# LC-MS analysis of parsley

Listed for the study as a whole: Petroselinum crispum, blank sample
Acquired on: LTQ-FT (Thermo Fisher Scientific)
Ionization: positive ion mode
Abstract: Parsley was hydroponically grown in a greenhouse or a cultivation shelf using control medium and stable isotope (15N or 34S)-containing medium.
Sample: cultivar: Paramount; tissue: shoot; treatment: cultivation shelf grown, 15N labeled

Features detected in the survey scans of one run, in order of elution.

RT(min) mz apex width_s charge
42.35 513.2568 6.9e4 18 1
42.39 537.2060 2.3e4 13 1
42.39 501.1759 2.3e4 25 1
42.39 697.1611 1.7e4 16 1
42.43 508.2781 1.8e4 38 -
42.43 899.2165 1.7e4 16 1
42.46 691.2614 4.7e4 6 -
42.50 755.2044 3.1e4 13 1
42.53 691.1871 9.5e4 13 1
42.53 138.2516 1.7e4 11 -
42.57 641.2189 1.0e5 11 2
42.57 581.1540 5.9e4 15 1
42.57 1281.4396 1.6e4 13 1
42.60 311.1291 2.6e4 9 -
42.60 645.1162 1.5e4 15 -
42.64 393.1199 1.2e5 15 1
42.64 411.1307 1.1e5 15 1
42.64 369.1198 7.8e4 22 -
42.64 629.1521 6.2e4 13 1
42.64 611.1650 4.1e4 13 -
42.68 307.1035 5.6e4 7 -
42.68 377.1825 4.1e4 17 1
42.68 522.2944 2.9e4 13 1
42.68 587.1784 2.0e4 23 1
42.68 831.3300 2.0e4 43 1
42.68 412.2201 1.8e4 17 -
42.68 613.1785 1.7e4 13 1
42.72 341.1399 8.1e4 15 1
42.72 699.2856 2.9e4 13 1
42.72 323.1293 2.4e4 17 1
42.72 669.2755 1.5e4 10 -
42.72 827.2325 1.5e4 13 1
42.75 311.1292 5.9e4 12 1
42.78 441.2356 3.6e4 14 1
42.78 861.4399 1.8e4 35 1
42.78 691.0174 1.5e4 12 1
42.81 692.2176 7.6e4 12 -
42.81 138.2516 1.7e4 10 -
42.81 691.4527 1.4e4 10 -
42.85 551.1436 2.6e4 16 1
42.88 321.0807 1.7e4 23 -
42.88 979.2842 1.4e4 14 1
42.91 307.1035 9.5e4 21 1
42.91 697.2474 3.8e4 12 1
42.91 540.2475 2.5e4 13 1
42.91 711.1827 1.6e4 12 1
42.95 513.2570 5.8e4 16 1
42.95 722.2548 3.8e4 11 -
42.95 771.4069 2.6e4 19 1
42.95 509.1089 2.0e4 23 1
42.95 657.2748 1.7e4 24 -
42.95 494.2263 1.4e4 13 -
42.99 643.3207 2.6e4 11 1
43.03 585.2417 4.3e4 16 1
43.03 401.1824 1.7e4 16 -
43.07 499.2407 2.4e4 14 1
43.07 595.1646 2.0e4 14 1
43.07 537.3298 1.8e4 16 1
43.07 406.2453 1.6e4 14 1
43.11 346.6247 2.4e4 9 -
43.15 473.2037 3.9e4 18 1
43.15 371.1843 3.7e4 14 1
43.18 433.1490 1.4e4 36 1
43.22 685.4047 2.7e4 14 1
43.22 535.1355 2.1e4 14 -
43.22 753.1872 2.0e4 14 1
43.22 687.2842 1.6e4 16 1
43.26 492.2100 3.7e4 13 1
43.30 475.2193 1.1e5 22 1
43.30 723.2568 1.1e5 11 1
43.30 415.1613 9.3e4 22 1
43.30 483.2627 7.5e4 9 2
43.30 467.2506 4.2e4 16 1
43.30 457.2452 3.8e4 11 1
43.30 721.2230 2.3e4 13 1
43.30 789.2292 2.3e4 13 1
43.33 720.2551 1.9e4 13 -
43.37 434.2037 6.4e4 20 1
43.37 385.1508 3.2e4 7 -
43.37 501.2354 3.1e4 13 1
43.37 455.1334 2.9e4 22 1
43.37 548.3091 2.1e4 13 1
43.41 497.1159 3.9e4 15 1
43.41 517.1426 2.9e4 13 1
43.41 713.2331 2.6e4 15 1
43.41 587.1640 2.5e4 18 1
43.41 479.1055 2.0e4 15 1
43.44 395.0756 5.3e4 20 1
43.44 339.1085 5.1e4 15 1
43.44 516.2100 3.3e4 15 1
43.44 605.1745 2.8e4 15 1
43.44 547.2050 1.6e4 15 1
43.48 385.1508 6.1e4 11 1
43.48 377.1819 5.0e4 9 -
43.48 546.1745 4.1e4 11 2
43.48 402.1775 3.7e4 18 1
43.52 734.2340 3.9e4 13 -
43.52 535.1357 1.9e4 13 1
43.52 1083.3008 1.6e4 13 1
43.55 705.1859 6.6e4 13 1
43.55 765.2417 4.0e4 11 1
43.55 720.2551 2.6e4 11 -
43.55 767.1715 1.7e4 15 1
43.55 735.2544 1.5e4 13 1
43.59 377.1820 6.8e4 9 1
43.59 412.2194 5.7e4 38 1
43.59 346.1231 4.7e4 13 2
43.63 467.2871 2.6e4 11 1
43.63 348.0754 1.7e4 22 -
43.66 366.0992 1.6e4 18 -
43.70 539.3452 6.0e4 21 1
43.74 423.1302 1.2e5 14 1
43.74 519.1944 9.6e4 21 1
43.74 611.2365 7.4e4 26 1
43.74 581.1530 6.1e4 14 1
43.74 459.1729 3.5e4 14 1
43.74 535.2413 3.1e4 14 -
43.74 570.2786 2.3e4 14 1
43.74 667.1545 1.6e4 19 -
43.82 503.2508 7.5e4 12 -
43.82 757.2021 6.1e4 12 1
43.82 513.2568 4.3e4 12 1
43.82 705.3643 1.7e4 12 2
43.82 695.2539 1.5e4 15 1
43.90 699.2686 1.2e5 26 1
43.90 715.2794 7.9e4 19 1
43.90 511.1475 1.9e4 17 -
43.90 482.2620 1.8e4 17 -
43.95 813.2134 1.3e5 17 -
43.95 777.2415 4.1e4 12 1
43.95 475.1684 2.2e4 15 -
43.99 641.1750 4.4e4 17 1
43.99 393.1196 4.2e4 12 -
43.99 477.1840 3.5e4 14 1
43.99 730.1089 2.7e4 10 1
43.99 697.1658 1.8e4 19 1
44.02 715.1526 9.9e4 19 1
44.02 538.1429 5.8e4 14 1
44.02 411.1305 3.4e4 17 1
44.02 464.2511 2.8e4 19 1
44.02 745.1716 2.8e4 14 1
44.02 457.1492 2.1e4 24 1
44.02 639.2630 2.0e4 33 1
44.02 383.1716 1.9e4 21 -
44.02 472.2411 1.5e4 14 -
44.02 515.1272 1.5e4 19 1
44.06 401.1821 1.2e5 21 1
44.06 633.2423 1.1e5 16 1
44.06 478.1576 8.6e4 19 1
44.06 787.2965 5.6e4 11 1
44.06 429.1409 4.4e4 19 1
44.06 699.1789 3.6e4 17 1
44.06 461.0947 2.5e4 17 1
44.06 621.2529 1.6e4 19 1
44.10 465.1050 3.1e4 14 1
44.10 725.1607 2.2e4 19 1
44.10 499.0873 2.2e4 19 1
44.14 739.2079 5.5e4 14 1
44.14 506.2258 5.1e4 11 1
44.14 363.1663 2.0e4 14 1
44.14 377.1458 1.6e4 16 -
44.14 274.1294 1.5e4 16 -
44.21 482.2254 6.6e4 14 1
44.21 389.1822 4.8e4 14 1
44.21 489.2120 2.2e4 14 1
44.25 535.2414 2.9e4 11 1
44.25 461.1890 1.7e4 14 -
44.25 570.2789 1.6e4 16 1
44.29 550.3249 1.1e5 14 1
44.29 543.2231 3.7e4 11 1
44.29 543.1738 1.5e4 16 1
44.33 699.3842 3.1e4 16 -
44.33 475.2199 2.4e4 23 -
44.37 777.2417 5.0e4 12 1
44.37 476.2148 3.8e4 14 1
44.37 787.2963 3.2e4 12 -
44.37 434.2038 2.0e4 16 1
44.37 637.1442 1.5e4 16 1
44.37 605.1903 1.5e4 18 1
44.40 367.1613 4.3e4 14 1
44.40 687.2846 3.9e4 14 1
44.40 384.1881 3.6e4 18 1
44.44 511.1471 9.5e4 16 1
44.44 465.2351 9.1e4 16 1
44.48 685.4049 5.3e4 14 1
44.48 271.0609 3.4e4 7 1
44.52 435.1647 2.0e4 14 -
44.52 810.4394 1.5e4 12 1
44.56 271.0610 5.1e4 9 1
44.60 567.1735 1.3e5 16 1
44.60 409.1509 9.3e4 14 1
44.60 611.1643 2.4e4 16 1
44.60 701.4001 2.4e4 12 1
44.64 699.2845 8.8e4 25 1
44.64 453.1177 3.5e4 14 1
44.64 520.2055 2.8e4 12 -
44.64 427.1619 2.5e4 14 1
44.67 450.1987 7.1e4 14 1
44.71 508.0561 4.0e4 13 -
44.71 513.2567 3.6e4 11 1
